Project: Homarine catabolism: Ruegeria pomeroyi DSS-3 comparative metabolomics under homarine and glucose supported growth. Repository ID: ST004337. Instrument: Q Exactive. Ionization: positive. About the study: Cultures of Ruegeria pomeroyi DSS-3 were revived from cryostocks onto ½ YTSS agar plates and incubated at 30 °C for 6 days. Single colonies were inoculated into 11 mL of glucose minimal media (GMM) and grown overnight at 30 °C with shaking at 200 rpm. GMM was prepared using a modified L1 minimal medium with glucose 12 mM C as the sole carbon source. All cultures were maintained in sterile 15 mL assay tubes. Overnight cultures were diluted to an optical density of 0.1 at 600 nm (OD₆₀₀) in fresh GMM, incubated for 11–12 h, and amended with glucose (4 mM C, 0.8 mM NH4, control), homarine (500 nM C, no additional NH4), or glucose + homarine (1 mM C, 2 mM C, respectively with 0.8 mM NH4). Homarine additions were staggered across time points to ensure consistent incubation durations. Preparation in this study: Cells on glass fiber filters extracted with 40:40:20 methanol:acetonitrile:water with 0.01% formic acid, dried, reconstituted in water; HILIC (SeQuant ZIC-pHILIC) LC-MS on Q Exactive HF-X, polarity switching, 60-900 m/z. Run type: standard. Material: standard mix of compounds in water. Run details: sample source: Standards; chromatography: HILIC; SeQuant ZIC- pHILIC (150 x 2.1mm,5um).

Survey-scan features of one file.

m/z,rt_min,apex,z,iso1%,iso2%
378.1330,8.09,2.9e4,-,-,-
469.9382,8.09,2.0e4,-,-,-
234.1854,8.11,2.5e4,-,-,-
131.0816,8.13,2.5e5,-,-,-
99.0558,8.13,2.1e5,-,-,-
157.0972,8.13,2.1e5,-,-,-
84.0450,8.13,2.0e5,-,-,-
196.1082,8.13,2.0e5,-,-,-
100.0510,8.13,1.9e5,-,-,-
159.0765,8.13,1.8e5,-,-,-
99.0921,8.13,1.3e5,-,-,-
69.0455,8.13,1.0e5,-,-,-
144.0768,8.13,9.7e4,-,-,-
195.1235,8.13,9.3e4,-,-,-
237.0579,8.13,9.0e4,-,-,-
129.0660,8.13,8.9e4,-,-,-
130.0613,8.13,5.8e4,-,-,-
146.0812,8.13,3.0e4,-,-,-
72.0451,8.13,2.4e4,-,-,-
180.1019,8.14,2.1e4,-,-,-
552.8707,8.16,2.3e4,-,-,-
60.0674,8.16,2.2e4,-,-,-
85.0847,8.16,2.0e4,-,-,-
96.9223,8.16,1.9e4,-,-,-
215.0881,8.16,1.7e4,-,-,-
226.0741,8.17,1.0e5,-,-,-
536.1649,8.17,4.4e4,-,-,-
128.0820,8.19,2.3e5,-,-,-
111.0556,8.19,2.2e5,-,-,-
176.0928,8.19,2.0e5,-,-,-
94.0656,8.19,2.0e5,-,-,-
151.0866,8.19,1.7e5,-,-,-
195.1236,8.19,1.7e5,-,-,-
195.0878,8.19,1.6e5,-,-,-
100.0510,8.19,1.6e5,-,-,-
107.0607,8.19,1.5e5,-,-,-
153.0771,8.19,1.4e5,-,-,-
198.1237,8.19,1.3e5,-,-,-
145.0971,8.19,1.3e5,-,-,-
121.0398,8.19,1.2e5,-,-,-
